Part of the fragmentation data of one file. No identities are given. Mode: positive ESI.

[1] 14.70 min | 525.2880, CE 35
525.247  100.0

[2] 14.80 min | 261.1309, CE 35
141.091  3.7
155.070  3.4
178.227  3.7
188.118  3.4
201.091  3.6
214.144  3.9
215.106  3.6
216.102  3.5
216.113  12.7
217.117  3.7
219.898  6.0
219.966  5.5
232.099  4.7
233.070  17.8
233.106  5.8
234.079  23.6
237.884  8.9
237.908  100.0
237.992  4.0
238.015  4.1
238.910  3.5
239.022  4.0
239.059  10.7
242.139  8.6
243.065  5.1
243.101  15.1
243.114  6.3
243.137  18.9
244.096  7.0
251.080  41.0
252.083  4.2
255.895  3.5
255.919  55.4
257.070  17.4
257.105  3.4
261.133  9.1

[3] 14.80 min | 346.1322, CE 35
133.103  11.9
143.109  45.9
167.146  11.9
171.105  12.1
189.095  9.3
206.110  19.3
206.122  49.8
207.094  40.0
207.106  100.0
216.038  16.9
217.022  11.3
224.120  16.6
224.133  36.3
225.117  16.3
242.129  12.5
242.145  26.8
269.164  12.6
269.182  26.0
276.130  10.2
282.104  10.1
282.124  20.4
293.092  9.0
300.114  11.9
300.135  25.2
310.097  19.0
310.120  38.1
311.101  10.8
311.122  13.7
328.106  35.4
328.131  68.4
328.190  16.5
328.215  34.7
329.091  11.7
329.113  12.1
329.132  21.9
329.218  8.9

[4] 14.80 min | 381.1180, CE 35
205.063  100.0
205.997  2.2
206.051  2.1

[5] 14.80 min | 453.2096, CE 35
277.094  7.1
277.111  16.0
277.129  51.4
277.149  100.0
278.151  10.3
393.191  2.1
393.224  12.0
394.194  45.9
394.227  76.1
395.195  21.0
395.229  36.8
435.142  10.0
435.178  12.0

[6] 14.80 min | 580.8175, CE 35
214.082  4.1
231.170  11.7
232.093  2.7
285.155  2.1
313.151  13.8
331.161  8.2
387.272  8.6
416.250  5.7
426.234  7.3
444.245  18.6
445.247  2.5
456.730  7.5
457.228  2.9
458.728  2.5
465.735  38.3
466.237  17.1
474.303  18.2
475.306  3.4
490.229  2.0
499.785  2.1
501.173  7.3
501.272  18.3
501.773  9.7
506.264  21.8
506.765  11.5
508.790  2.4
515.270  100.0
515.771  35.4
516.273  6.4
522.261  2.1
559.272  6.5
562.807  2.2
571.812  28.6
572.312  15.8

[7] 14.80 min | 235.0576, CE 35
104.071  15.1
136.076  8.3
171.117  6.8
175.075  9.5
175.111  16.0
175.148  6.9
177.091  6.5
179.107  62.4
189.043  11.4
189.091  13.5
189.127  21.0
190.086  8.3
193.122  6.3
193.966  100.0
193.991  28.1
194.002  9.4
194.969  8.9
199.112  8.9
199.148  6.3
206.081  6.3
207.101  6.8
211.930  8.0
211.976  61.3
212.001  6.7
213.079  7.6
215.996  12.4
216.065  6.6
216.102  12.3
217.086  30.8
217.097  12.9
217.122  73.7
217.159  28.1
217.195  11.1
218.081  18.8
218.117  10.4
229.987  7.8

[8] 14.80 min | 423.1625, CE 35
235.088  8.2
246.117  2.5
247.085  14.1
247.101  26.7
247.120  9.3
247.137  29.1
318.141  38.4
318.165  72.0
319.168  12.5
359.183  10.7
359.212  20.0
364.178  10.3
365.140  63.8
365.170  99.6
366.143  3.6
366.173  11.2
381.198  2.8
405.008  2.3
405.131  3.0
405.168  59.5
405.202  100.0
406.171  4.0
406.206  12.6

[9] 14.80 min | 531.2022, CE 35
473.121  100.0
474.096  14.1

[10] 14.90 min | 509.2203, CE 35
451.125  100.0
452.087  15.0

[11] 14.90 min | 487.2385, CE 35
163.099  3.2
175.100  2.6
177.116  4.1
191.095  3.6
207.127  12.6
209.143  2.3
221.143  2.3
235.123  46.3
236.127  3.8
251.139  4.0
251.155  8.5
253.118  2.2
253.135  4.6
253.171  2.4
265.135  2.3
279.132  4.0
280.155  3.2
295.163  4.9
297.142  2.4
297.163  4.5
324.184  3.6
339.186  4.5
339.212  7.3
341.192  3.0
353.164  2.9
353.193  5.1
355.208  2.9
368.212  3.1
383.209  11.4
385.189  3.0
386.224  3.1
412.206  3.1
412.241  5.2
429.211  6.4
429.249  2.6
441.211  100.0

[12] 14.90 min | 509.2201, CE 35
451.142  100.0
452.080  14.9
463.164  2.0

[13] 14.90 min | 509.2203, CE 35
451.154  100.0
452.119  14.5

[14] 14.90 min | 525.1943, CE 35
178.231  3.0
221.074  5.3
233.074  5.9
251.086  7.1
277.084  11.5
277.103  23.5
321.108  8.5
321.132  13.9
335.086  6.7
335.112  9.5
365.160  2.1
379.109  9.5
379.141  14.3
423.133  29.5
423.170  48.5
467.113  3.2
468.165  60.0
468.210  100.0
481.170  16.2
481.215  26.2
507.155  6.2
507.205  8.6

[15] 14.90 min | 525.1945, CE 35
277.103  7.4
282.740  4.7
349.185  23.2
423.133  24.8
423.170  44.7
467.138  38.6
467.241  43.7
468.167  54.1
468.210  100.0
481.214  5.8
507.204  4.6
508.101  22.9
508.148  53.6
508.201  26.0
508.249  35.7

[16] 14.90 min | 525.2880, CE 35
467.104  100.0

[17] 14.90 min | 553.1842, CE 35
231.027  7.8
235.061  8.1
239.092  9.1
243.126  10.1
249.038  10.5
253.109  7.0
257.142  8.0
275.036  24.6
275.055  50.8
279.069  30.8
279.089  62.0
301.171  8.4
319.060  12.9
319.083  23.8
323.093  23.2
323.117  43.6
363.083  15.9
363.112  26.8
367.117  12.8
367.146  21.8
385.162  6.9
385.194  11.3
407.106  33.4
407.141  54.9
411.140  11.3
411.175  18.5
429.149  13.2
429.186  21.3
451.129  37.0
451.170  59.9
455.163  63.2
455.203  100.0
456.166  7.8
456.207  12.2
495.152  15.7
495.199  25.5

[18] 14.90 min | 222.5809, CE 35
177.091  3.2
181.017  2.2
181.043  10.3
181.086  2.8
194.092  4.5
198.969  2.6
199.064  2.1
199.997  4.8
202.068  5.9
204.102  4.5
205.086  7.5
205.122  5.6
211.073  100.0
212.075  2.1
220.078  16.3

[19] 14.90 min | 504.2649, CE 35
207.127  2.3
235.123  2.3
383.209  2.1
383.241  3.3
385.189  3.0
441.211  25.8
487.213  64.6
487.258  100.0
487.293  5.7
488.262  4.5

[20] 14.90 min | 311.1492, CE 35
147.120  8.5
149.136  6.7
201.121  6.3
201.133  6.6
219.131  7.2
219.145  7.6
229.115  9.2
229.130  9.3
231.055  11.5
231.070  12.0
231.131  6.4
231.145  6.3
239.115  6.2
247.125  25.0
247.141  26.1
252.000  10.6
252.016  10.4
257.109  8.2
257.126  9.0
259.127  13.5
259.145  13.9
265.134  18.4
265.153  18.4
269.983  6.5
275.118  31.2
275.138  31.5
283.164  15.5
287.975  9.0
287.995  9.5
288.891  7.8
288.911  7.8
293.128  100.0
293.149  93.2
294.093  6.2
294.131  10.2
294.153  10.3

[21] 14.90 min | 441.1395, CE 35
137.060  16.2
151.075  40.4
152.079  2.8
187.112  3.7
246.149  5.8
247.096  2.8
264.124  4.7
264.159  21.5
265.051  2.4
265.072  2.9
265.107  100.0
265.141  17.9
265.162  4.4
266.082  2.2
266.109  8.1
266.141  2.2
313.092  6.8
315.180  9.3
422.182  5.1
422.241  7.3
423.065  3.0
423.242  2.1

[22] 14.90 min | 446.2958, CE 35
133.088  6.7
147.104  14.2
177.115  7.0
191.131  2.5
221.143  3.9
265.154  3.3
265.171  6.0
270.120  7.7
271.065  2.7
271.083  3.8
271.101  7.9
271.140  3.8
271.159  10.0
309.177  3.3
309.200  6.0
323.216  3.5
341.201  6.8
341.228  12.7
385.225  7.7
385.257  13.6
411.273  4.1
430.251  63.7
430.289  100.0

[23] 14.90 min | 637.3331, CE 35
314.211  2.8
379.274  3.3
397.285  24.6
398.288  3.9
425.280  2.4
443.290  100.0
444.293  14.1
461.221  2.1
461.301  6.0
508.254  3.3
573.317  5.2
591.327  50.9
592.330  9.3
619.322  2.8

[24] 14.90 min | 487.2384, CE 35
147.068  4.3
191.084  2.0
191.095  7.3
207.115  2.6
207.127  5.6
235.108  10.0
235.123  22.0
251.139  2.1
251.155  3.6
279.132  8.3
279.152  16.5
295.183  3.4
310.210  2.5
311.192  2.9
323.156  8.6
323.180  16.3
339.212  2.9
353.192  2.9
367.179  7.4
367.209  12.6
383.209  2.7
383.241  6.4
385.189  7.5
385.220  12.4
411.202  9.3
411.237  15.6
429.212  2.2
429.249  4.5
441.211  6.2
441.250  100.0
441.280  2.7
442.214  6.0
442.253  9.6

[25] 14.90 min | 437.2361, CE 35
203.052  1.6
248.034  0.8
261.074  6.3
261.110  7.5
261.124  2.5
261.146  2.1
262.107  2.9
262.144  2.0
306.040  2.1
336.087  1.1
350.066  6.9
356.800  2.8
376.820  1.2
378.153  0.6
379.135  0.8
393.209  1.4
395.100  5.3
408.108  13.5
419.134  0.8
437.236  100.0

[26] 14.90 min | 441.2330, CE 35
133.088  19.8
147.068  27.8
147.104  38.5
175.100  14.7
191.095  34.7
207.127  30.6
209.143  21.7
233.107  16.8
235.108  30.2
235.123  36.2
251.155  28.1
253.135  21.2
253.171  26.3
265.113  19.6
277.136  18.5
279.132  39.8
279.151  77.2
295.162  19.4
295.184  34.8
297.163  16.0
321.164  19.0
323.156  43.8
323.180  79.8
339.186  21.6
339.212  35.8
355.180  21.6
355.208  37.3
365.193  18.2
367.179  35.6
367.209  61.5
383.209  44.8
383.241  69.5
411.202  34.3
411.237  100.0
412.241  20.8
423.238  25.5

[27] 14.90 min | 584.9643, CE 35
185.165  84.0
213.160  100.0
214.163  6.2
281.223  9.2
326.244  40.5
391.110  17.9
407.197  2.8
409.122  2.7
409.188  2.8
439.328  18.4
464.710  2.3
487.084  5.9
487.149  4.9
514.246  93.4
514.581  81.2
514.915  17.9
529.231  2.6
547.267  2.2
547.602  2.2
555.280  11.0
555.615  2.1
568.371  6.4

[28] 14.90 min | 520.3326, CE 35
503.198  100.0
504.169  4.0
504.179  3.6

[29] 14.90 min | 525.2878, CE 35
525.226  100.0

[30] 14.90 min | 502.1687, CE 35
280.073  4.3
326.136  100.0
327.140  10.8
343.073  3.3
344.076  3.5
484.100  3.5
485.347  5.2

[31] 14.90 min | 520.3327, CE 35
177.116  6.2
221.143  4.3
265.154  2.6
265.172  5.1
309.177  4.4
309.200  8.5
353.201  3.7
353.229  6.3
371.210  2.1
371.240  3.1
397.224  3.7
397.257  6.1
415.233  6.1
415.269  9.8
441.286  2.3
459.256  2.7
459.297  10.5
485.270  3.6
485.315  6.2
504.330  100.0
504.367  2.7

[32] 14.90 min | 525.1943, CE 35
233.074  10.9
247.054  4.4
277.085  5.4
277.103  21.3
349.138  5.0
349.187  20.1
350.149  19.4
379.140  12.7
388.969  4.9
388.999  5.6
406.976  5.3
407.008  6.2
423.133  25.7
423.170  40.7
468.166  60.5
468.210  100.0
481.171  17.3
481.214  27.0

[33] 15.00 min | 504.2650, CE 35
147.067  3.3
177.115  5.5
191.095  6.3
207.127  3.8
221.143  4.0
235.108  8.7
235.123  19.3
265.171  2.9
279.132  6.8
279.152  12.7
295.183  2.6
309.199  4.3
323.155  8.3
323.180  14.1
353.228  3.6
367.179  6.0
367.208  10.8
383.241  4.3
385.188  6.8
385.220  11.6
397.257  2.9
411.202  6.5
411.237  10.9
415.234  4.1
415.269  7.6
429.249  3.3
441.250  100.0
442.214  8.5
442.253  12.9
446.165  2.8
459.257  8.0
459.297  11.5
460.301  3.1
485.313  2.8
488.216  28.1
488.261  42.3

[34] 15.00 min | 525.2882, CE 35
467.178  100.0

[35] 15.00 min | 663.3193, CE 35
302.179  5.4
316.159  5.5
320.167  11.9
320.191  23.0
344.155  11.6
417.177  7.1
417.213  14.1
427.161  13.3
427.198  19.5
445.170  63.4
445.210  100.0
446.212  8.4
478.208  4.4
496.177  13.8
496.224  20.5
514.187  40.4
514.235  59.8
515.190  6.2
515.239  8.0
532.196  39.8
532.248  61.7
533.249  6.8
609.252  5.6
609.315  7.0
627.261  31.7
627.328  45.8
628.329  8.3
645.270  22.7
645.340  33.2

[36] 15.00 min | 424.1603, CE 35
157.067  2.3
172.079  33.4
173.099  11.9
178.229  6.9
183.084  4.6
185.089  15.4
185.109  6.0
186.093  6.0
186.103  16.4
192.054  6.4
198.095  2.9
200.100  56.2
201.103  4.9
201.115  14.2
210.065  2.7
218.122  100.0
219.113  3.9
219.126  8.1
231.105  2.4
247.101  7.8
247.121  3.7
247.137  8.7
248.118  17.4
249.101  8.8
249.117  20.4
249.137  20.2
249.152  18.1
269.039  2.6
349.139  5.4
394.130  54.7
394.164  90.4
395.134  6.9
395.167  10.6
407.115  2.3
407.146  2.4

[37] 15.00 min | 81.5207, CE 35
56.965  15.9
61.008  8.2
70.013  48.8
79.018  100.0

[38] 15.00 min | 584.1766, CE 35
262.013  2.8
306.039  8.2
350.066  6.7
351.073  2.9
374.917  2.2
394.092  9.6
395.099  4.1
408.107  2.9
438.118  58.2
439.123  7.6
466.185  3.1
482.144  86.0
483.149  17.0
496.196  8.1
510.176  6.1
525.288  37.9
526.291  13.7
527.179  6.4
540.186  100.0
541.190  14.6

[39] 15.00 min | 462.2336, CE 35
141.018  10.1
159.029  3.5
227.128  81.2
228.131  6.6
243.050  16.4
261.060  60.6
262.064  3.6
286.079  2.6
286.109  6.3
286.143  7.8
286.201  51.5
287.089  12.7
287.125  33.7
287.204  5.8
320.134  8.4
385.149  8.2
403.160  34.1
404.163  3.4
421.138  2.8
444.223  100.0
445.226  15.8

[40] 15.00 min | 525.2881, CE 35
525.217  100.0
